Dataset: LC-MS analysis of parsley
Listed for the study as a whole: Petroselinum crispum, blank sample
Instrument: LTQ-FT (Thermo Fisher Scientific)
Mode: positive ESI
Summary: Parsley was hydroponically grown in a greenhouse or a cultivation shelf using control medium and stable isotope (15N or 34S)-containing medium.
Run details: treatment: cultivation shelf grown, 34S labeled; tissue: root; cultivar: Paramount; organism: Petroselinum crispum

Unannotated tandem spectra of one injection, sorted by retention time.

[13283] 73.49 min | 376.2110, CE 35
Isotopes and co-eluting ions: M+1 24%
[145.965,999]
[127.960,147]
[358.328,41]
[118.004,20]
[357.233,12]

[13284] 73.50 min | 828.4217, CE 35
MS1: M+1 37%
[810.594,999]
[792.624,558]
[612.481,374]
[501.462,224]
[648.362,186]
[630.588,145]
[568.606,136]
[748.658,128]
[500.538,124]
[566.526,114]
[809.828,112]
[717.466,90]
[584.541,80]
[483.483,75]
[774.531,71]
[753.644,63]
[414.265,62]
[499.514,56]
[791.516,54]
[502.564,48]
[746.684,47]
[689.580,43]

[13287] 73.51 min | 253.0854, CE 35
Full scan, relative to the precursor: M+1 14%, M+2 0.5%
[151.003,999]
[238.039,172]
[152.077,96]
[225.093,88]
[129.034,67]
[197.238,62]
[239.179,51]
[167.087,35]

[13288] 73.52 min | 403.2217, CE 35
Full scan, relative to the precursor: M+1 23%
[386.272,999]
[211.035,436]
[274.157,306]
[375.355,284]
[385.447,280]
[368.304,237]
[234.102,123]
[357.265,119]
[358.248,98]
[342.325,67]
[340.410,63]
[165.090,61]
[367.302,52]
[129.913,43]
[191.197,40]
[209.159,37]
[232.116,33]
[193.064,32]
[233.276,27]
[359.421,26]
[257.238,26]
[292.265,26]

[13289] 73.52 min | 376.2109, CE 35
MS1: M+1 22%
[145.918,999]
[127.943,148]
[358.300,31]
[118.053,22]
[357.239,15]

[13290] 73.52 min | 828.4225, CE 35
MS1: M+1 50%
[810.581,999]
[792.542,626]
[612.464,404]
[501.468,254]
[748.638,176]
[648.454,143]
[568.588,137]
[630.461,134]
[500.575,130]
[774.438,91]
[483.490,89]
[689.531,85]
[566.508,81]
[717.478,81]
[753.581,77]
[809.645,68]
[584.534,64]
[746.676,63]
[502.563,63]
[414.409,51]
[499.484,45]
[764.521,40]

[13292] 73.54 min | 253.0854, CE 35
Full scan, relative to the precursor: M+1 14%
[150.952,999]
[129.067,151]
[238.054,129]
[225.212,97]
[152.024,70]
[167.083,46]
[239.205,42]
[197.141,31]
[183.154,21]
[119.142,17]
[185.079,16]
[179.130,16]
[106.999,14]
[224.126,12]
[207.195,11]
[130.089,10]

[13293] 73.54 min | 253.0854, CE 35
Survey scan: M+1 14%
[150.980,999]
[152.069,176]
[238.161,173]
[128.981,86]
[225.210,67]
[197.193,56]
[239.144,54]
[167.124,35]

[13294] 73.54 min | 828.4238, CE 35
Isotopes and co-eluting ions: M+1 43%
[810.521,999]
[792.493,663]
[612.518,364]
[501.493,260]
[648.475,158]
[748.616,147]
[630.479,142]
[568.608,134]
[809.751,130]
[500.666,130]
[483.379,100]
[566.522,81]
[689.510,74]
[414.415,71]
[584.484,65]
[717.483,57]
[774.546,56]
[753.578,53]
[746.627,49]
[502.559,43]
[499.582,39]
[519.451,32]

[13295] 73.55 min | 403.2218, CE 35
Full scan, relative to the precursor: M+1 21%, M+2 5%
[386.291,999]
[211.066,409]
[274.195,319]
[375.378,302]
[368.277,279]
[385.241,228]
[234.096,131]
[357.281,126]
[358.312,93]
[340.124,84]
[367.337,65]
[165.012,64]
[342.335,53]
[191.155,41]
[196.147,38]
[130.007,37]
[231.137,35]
[276.213,33]
[232.087,33]
[246.226,33]
[292.271,32]
[359.372,27]

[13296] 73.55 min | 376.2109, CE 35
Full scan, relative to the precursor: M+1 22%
[146.031,999]
[128.010,133]
[358.306,33]
[117.923,17]
[357.276,16]

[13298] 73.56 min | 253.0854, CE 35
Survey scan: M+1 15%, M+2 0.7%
[151.060,999]
[238.069,218]
[225.026,104]
[129.145,85]
[197.069,66]
[152.070,64]
[167.028,58]
[169.103,44]
[226.239,30]
[109.029,30]
[156.981,28]
[103.042,21]
[239.270,19]
[182.116,17]
[235.183,17]
[105.063,16]
[94.981,15]
[198.209,14]
[216.962,12]
[106.970,12]
[170.947,11]
[251.069,10]

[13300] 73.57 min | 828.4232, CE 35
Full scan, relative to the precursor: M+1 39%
[810.595,999]
[792.578,717]
[612.563,440]
[501.482,281]
[809.972,185]
[748.509,179]
[630.486,173]
[648.515,170]
[568.633,167]
[483.406,145]
[500.499,119]
[689.518,108]
[566.616,106]
[774.621,75]
[735.401,67]
[717.639,63]
[746.690,61]
[414.382,60]
[594.530,60]
[584.495,55]
[753.529,50]
[502.552,44]

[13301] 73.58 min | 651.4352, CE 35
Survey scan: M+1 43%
[633.466,999]
[601.498,262]
[425.368,89]
[271.185,58]
[619.354,52]
[519.285,46]

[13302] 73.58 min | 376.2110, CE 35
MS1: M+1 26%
[145.978,999]
[128.016,135]
[358.282,47]
[117.923,21]
[357.357,16]

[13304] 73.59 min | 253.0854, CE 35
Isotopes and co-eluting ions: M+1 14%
[150.974,999]
[238.151,171]
[129.003,124]
[152.030,112]
[225.151,93]
[197.109,91]
[167.176,35]
[102.877,26]
[239.160,26]
[115.118,25]
[210.192,21]
[141.066,18]
[210.991,16]
[237.095,15]
[165.103,15]
[170.950,12]
[178.987,11]
[190.163,11]
[95.026,10]
[206.968,10]

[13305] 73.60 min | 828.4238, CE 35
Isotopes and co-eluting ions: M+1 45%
[810.564,999]
[792.551,584]
[612.463,440]
[501.460,262]
[748.518,176]
[648.537,157]
[809.819,121]
[568.534,119]
[717.531,115]
[500.452,112]
[689.502,110]
[630.546,100]
[483.361,98]
[566.516,70]
[774.568,69]
[584.494,60]
[502.525,51]
[499.507,49]
[753.689,43]
[594.656,43]
[414.387,38]
[764.574,36]

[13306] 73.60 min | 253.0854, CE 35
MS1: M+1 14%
[151.013,999]
[237.966,161]
[152.030,111]
[129.014,90]
[225.156,55]
[197.176,49]
[178.974,34]
[167.184,27]

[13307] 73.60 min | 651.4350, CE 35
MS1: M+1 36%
[633.449,999]
[601.444,306]
[425.373,78]
[271.101,65]
[519.253,51]
[619.431,48]
[439.414,11]

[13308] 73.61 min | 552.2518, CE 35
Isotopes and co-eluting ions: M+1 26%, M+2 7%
[405.284,999]
[477.304,90]
[423.246,88]
[329.218,26]
[534.379,26]
[180.959,19]
[310.136,17]
[320.279,12]
[243.188,11]

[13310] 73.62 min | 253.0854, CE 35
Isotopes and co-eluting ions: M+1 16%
[151.045,999]
[238.188,135]
[128.963,78]
[225.155,53]
[239.085,45]
[152.027,43]
[169.030,39]
[167.088,37]
[185.186,18]
[197.103,18]
[149.016,15]
[122.951,13]
[165.034,13]

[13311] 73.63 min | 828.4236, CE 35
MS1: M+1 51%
[810.503,999]
[792.652,557]
[612.416,357]
[501.486,208]
[648.497,166]
[748.752,138]
[630.459,131]
[568.522,124]
[774.520,115]
[483.392,105]
[689.506,94]
[717.616,82]
[566.504,69]
[753.607,59]
[584.542,56]
[414.349,50]
[502.489,45]
[746.674,38]
[735.561,37]
[499.503,37]
[473.327,35]
[363.320,35]

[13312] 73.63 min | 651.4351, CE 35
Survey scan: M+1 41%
[633.439,999]
[601.494,270]
[425.288,65]
[619.313,52]
[271.171,49]
[519.350,27]

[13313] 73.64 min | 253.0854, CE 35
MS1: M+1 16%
[151.089,999]
[238.210,170]
[129.087,133]
[151.983,118]
[225.103,90]
[197.144,61]
[239.233,33]

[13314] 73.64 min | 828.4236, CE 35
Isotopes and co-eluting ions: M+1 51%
[810.576,999]
[792.540,627]
[811.566,474]
[612.488,414]
[501.458,301]
[793.544,243]
[648.514,209]
[630.464,160]
[613.514,155]
[502.472,132]
[500.514,127]
[483.439,119]
[748.578,117]
[568.592,109]
[717.497,94]
[566.498,78]
[689.490,77]
[774.576,66]
[749.502,64]
[584.461,63]
[414.314,62]
[569.610,62]

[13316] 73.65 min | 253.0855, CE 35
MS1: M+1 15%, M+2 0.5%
[151.047,999]
[238.061,145]
[225.223,111]
[129.028,105]
[197.137,52]
[152.034,35]
[235.114,34]
[211.078,27]
[102.961,26]
[210.261,23]
[123.040,19]
[175.196,18]
[185.080,17]
[104.998,17]
[195.211,17]
[119.081,17]
[178.191,15]
[224.250,15]
[238.883,14]
[179.110,13]
[183.170,11]
[165.174,10]

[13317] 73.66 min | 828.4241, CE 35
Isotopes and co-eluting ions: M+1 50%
[810.572,999]
[792.499,639]
[612.467,412]
[501.467,232]
[500.550,165]
[648.413,165]
[568.577,156]
[630.421,156]
[809.857,140]
[748.698,139]
[717.520,108]
[689.557,102]
[566.528,98]
[483.452,70]
[753.595,69]
[584.513,66]
[774.582,61]
[746.678,58]
[735.591,53]
[502.565,49]
[499.348,48]
[414.431,47]

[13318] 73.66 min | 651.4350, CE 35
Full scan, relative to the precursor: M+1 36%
[633.475,999]
[601.459,277]
[425.289,71]
[271.106,54]
[619.381,54]
[519.256,46]

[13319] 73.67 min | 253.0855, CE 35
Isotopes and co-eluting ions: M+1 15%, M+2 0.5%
[253.089,999]
[150.958,182]
[238.093,29]
[152.009,23]
[128.986,17]
[225.176,15]
[166.929,9]
[179.123,8]
[251.126,6]
[239.066,6]
[197.105,5]

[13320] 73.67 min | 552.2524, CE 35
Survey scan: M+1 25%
[405.273,999]
[477.287,101]
[423.124,94]
[534.421,36]
[181.079,15]
[310.182,14]
[329.287,12]

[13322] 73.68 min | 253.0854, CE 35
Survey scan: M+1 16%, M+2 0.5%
[151.036,999]
[238.091,211]
[225.272,95]
[197.115,88]
[129.050,69]
[152.016,65]
[185.164,51]
[178.934,49]
[235.194,43]
[167.149,34]
[130.046,24]
[141.108,24]
[119.028,19]
[104.983,19]
[157.172,16]
[171.122,15]
[239.082,14]
[144.885,11]
[102.109,10]

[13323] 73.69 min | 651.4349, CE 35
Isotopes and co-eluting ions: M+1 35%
[633.586,999]
[601.462,293]
[425.378,92]
[632.946,63]
[271.191,61]
[619.333,49]
[519.177,49]
[195.153,10]

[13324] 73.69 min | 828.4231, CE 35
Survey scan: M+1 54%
[810.707,999]
[792.430,744]
[612.498,512]
[810.069,408]
[501.467,311]
[648.430,276]
[568.535,159]
[748.721,151]
[483.549,150]
[630.635,146]
[717.591,138]
[689.534,130]
[774.630,96]
[566.582,93]
[746.586,78]
[414.491,77]
[753.700,68]
[502.474,65]
[773.991,47]
[584.541,46]
[630.021,45]
[764.683,45]

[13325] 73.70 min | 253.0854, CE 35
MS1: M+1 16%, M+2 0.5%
[150.990,999]
[238.104,170]
[152.054,113]
[129.034,100]
[225.100,95]
[197.020,50]
[236.258,31]

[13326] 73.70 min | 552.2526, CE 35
[405.287,999]
[477.332,99]
[423.083,84]
[534.371,35]
[310.259,14]
[181.040,14]
[320.146,11]

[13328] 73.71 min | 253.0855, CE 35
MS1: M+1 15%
[150.951,999]
[238.130,227]
[129.090,130]
[225.237,95]
[152.061,81]
[235.080,53]
[197.133,36]
[167.172,35]
[207.010,31]
[185.071,30]
[239.011,29]
[198.241,24]
[179.148,23]
[76.986,15]
[178.012,15]
[141.120,15]
[193.145,12]
[232.097,11]
[209.109,11]
[196.238,10]

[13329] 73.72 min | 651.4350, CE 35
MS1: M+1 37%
[633.469,999]
[601.495,265]
[271.199,77]
[425.367,62]
[519.184,52]
[619.382,34]

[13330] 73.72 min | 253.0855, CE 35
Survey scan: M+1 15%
[151.003,999]
[238.102,174]
[152.058,142]
[128.976,118]
[225.105,106]
[197.135,51]
[251.168,40]

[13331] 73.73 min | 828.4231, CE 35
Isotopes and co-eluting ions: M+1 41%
[810.574,999]
[792.499,666]
[612.528,403]
[501.450,259]
[748.600,177]
[568.608,160]
[648.479,154]
[630.564,148]
[500.486,134]
[809.727,133]
[566.471,114]
[717.568,86]
[584.587,82]
[753.603,79]
[483.522,78]
[774.663,78]
[689.631,74]
[499.559,63]
[414.349,55]
[502.444,52]
[474.364,39]
[688.499,39]

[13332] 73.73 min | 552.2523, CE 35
[405.285,999]
[477.299,92]
[423.172,81]
[534.457,32]
[181.039,16]
[310.276,15]

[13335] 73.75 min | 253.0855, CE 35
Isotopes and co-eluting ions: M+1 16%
[150.964,999]
[238.061,125]
[129.063,123]
[225.087,87]
[152.021,83]
[239.126,58]
[197.171,55]
[185.062,33]
[226.059,31]

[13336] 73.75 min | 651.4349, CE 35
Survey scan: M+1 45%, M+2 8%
[633.429,999]
[601.437,268]
[271.087,103]
[519.234,83]
[425.270,76]
[619.462,35]
[439.413,10]

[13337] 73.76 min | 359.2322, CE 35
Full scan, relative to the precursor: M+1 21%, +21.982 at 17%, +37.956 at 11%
[342.352,999]
[300.199,677]
[341.181,380]
[272.271,209]
[324.260,126]
[205.065,123]
[193.163,63]
[282.338,60]
[276.217,59]
[314.317,35]
[148.050,32]
[296.340,27]
[191.180,24]
[174.075,22]
[172.118,21]
[323.338,20]
[288.312,20]
[188.010,18]
[259.166,17]
[189.110,17]
[258.256,16]
[230.279,16]

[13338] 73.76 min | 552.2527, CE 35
[405.264,999]
[477.249,102]
[423.312,72]
[534.412,26]
[310.204,14]
[180.977,12]

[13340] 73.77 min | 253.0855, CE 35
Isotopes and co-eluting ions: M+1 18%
[151.013,999]
[152.019,104]
[238.103,102]
[225.172,97]
[179.124,60]
[128.979,59]
[235.162,58]
[185.036,33]
[167.170,32]
[197.122,32]
[226.081,27]
[169.130,27]
[182.167,27]
[103.051,20]
[239.177,14]
[165.950,13]
[104.971,13]
[183.089,13]
[156.946,12]
[76.911,12]
[223.048,12]
[232.057,12]

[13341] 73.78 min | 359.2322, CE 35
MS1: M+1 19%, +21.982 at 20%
[342.262,999]
[300.262,720]
[341.174,364]
[272.266,226]
[324.262,134]
[205.077,113]
[282.222,61]
[276.263,58]
[193.226,53]
[280.232,34]
[296.197,34]
[314.304,33]
[148.002,30]
[171.929,27]
[191.158,26]
[259.251,26]
[261.074,25]
[188.188,22]
[190.154,19]
[323.283,17]
[189.112,17]
[288.255,16]

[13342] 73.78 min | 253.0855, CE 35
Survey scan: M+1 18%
[151.064,999]
[238.069,215]
[152.029,176]
[225.167,111]
[129.003,105]
[197.214,45]
[239.142,44]
[226.092,38]
[185.050,31]

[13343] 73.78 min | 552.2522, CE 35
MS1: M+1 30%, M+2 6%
[405.280,999]
[477.238,83]
[423.175,78]
[534.420,24]
[310.195,20]
[180.958,18]
[459.213,10]

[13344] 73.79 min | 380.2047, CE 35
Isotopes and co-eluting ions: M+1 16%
[137.982,999]
[243.110,259]
[120.004,118]
[362.378,91]
[361.303,70]
[310.237,46]
[279.315,29]
[352.295,27]
[334.211,24]
[135.970,22]
[326.185,17]
[321.103,16]
[244.277,14]
[336.337,12]
[259.294,11]

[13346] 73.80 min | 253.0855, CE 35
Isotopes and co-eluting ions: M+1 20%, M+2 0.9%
[150.979,999]
[238.017,136]
[225.142,125]
[128.955,94]
[197.129,75]
[235.036,59]
[167.103,47]
[152.040,41]
[103.116,31]
[251.187,29]
[205.066,20]
[190.177,20]
[239.208,19]
[179.126,17]
[223.915,16]
[233.738,15]
[226.228,14]
[129.975,13]
[210.100,12]
[194.017,12]
[123.095,11]

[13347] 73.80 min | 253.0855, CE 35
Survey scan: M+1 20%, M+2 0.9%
[151.002,999]
[238.116,139]
[225.096,130]
[129.015,103]
[152.105,90]
[197.205,51]
[236.180,46]
[167.072,41]
[239.156,34]
[185.170,31]

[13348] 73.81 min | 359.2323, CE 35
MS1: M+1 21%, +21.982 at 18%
[342.301,999]
[300.202,742]
[272.219,261]
[205.067,131]
[324.229,130]
[193.122,54]
[276.210,53]
[296.274,46]
[314.252,46]
[282.208,44]
[191.075,40]
[148.079,32]
[187.996,31]
[288.220,29]
[189.133,28]
[174.157,26]
[323.178,24]
[190.079,23]
[172.135,22]
[261.179,19]
[258.229,18]
[230.167,18]

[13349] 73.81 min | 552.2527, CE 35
[405.267,999]
[477.361,91]
[423.281,73]
[534.390,28]
[181.008,21]
[310.267,14]
[320.194,11]

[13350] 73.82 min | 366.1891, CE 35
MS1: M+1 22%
[123.901,999]
[243.100,335]
[277.110,231]
[348.352,114]
[347.182,18]
[279.267,17]
[122.032,13]
[320.366,13]
[177.963,12]
[307.306,10]

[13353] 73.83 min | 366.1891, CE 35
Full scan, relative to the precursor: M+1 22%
[123.917,999]
[243.238,357]
[277.177,205]
[348.282,65]
[349.079,20]
[347.411,15]
[107.020,11]
[279.183,10]

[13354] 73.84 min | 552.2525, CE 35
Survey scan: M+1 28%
[405.298,999]
[477.322,75]
[423.222,62]
[534.368,23]
[181.011,16]
[320.214,12]

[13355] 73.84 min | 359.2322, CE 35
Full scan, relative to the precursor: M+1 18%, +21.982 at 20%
[342.263,999]
[300.191,741]
[341.314,369]
[272.208,203]
[324.291,125]
[205.130,118]
[193.110,55]
[282.231,52]
[276.286,48]
[148.019,41]
[191.071,38]
[296.225,34]
[280.262,32]
[188.057,28]
[314.374,26]
[172.067,26]
[261.275,25]
[288.288,24]
[230.144,24]
[150.090,21]
[189.133,20]
[190.065,20]

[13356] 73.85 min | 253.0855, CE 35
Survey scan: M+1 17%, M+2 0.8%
[151.064,999]
[238.064,162]
[152.052,108]
[225.080,106]
[129.075,73]
[239.164,42]
[197.006,34]
[236.197,34]

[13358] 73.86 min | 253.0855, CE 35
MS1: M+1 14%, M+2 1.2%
[150.986,999]
[238.136,202]
[129.049,104]
[225.192,93]
[151.893,91]
[239.176,91]
[185.150,55]
[197.154,44]
[235.048,39]
[169.131,39]
[102.962,29]
[217.177,28]
[194.067,22]
[123.120,22]
[195.024,19]
[196.197,18]
[207.059,18]
[140.965,16]
[171.026,15]
[209.806,15]
[251.219,15]
[167.084,12]

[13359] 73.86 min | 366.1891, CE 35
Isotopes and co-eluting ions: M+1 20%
[124.026,999]
[243.097,371]
[277.254,234]
[347.873,32]
[320.095,19]
[279.193,15]
[121.962,11]
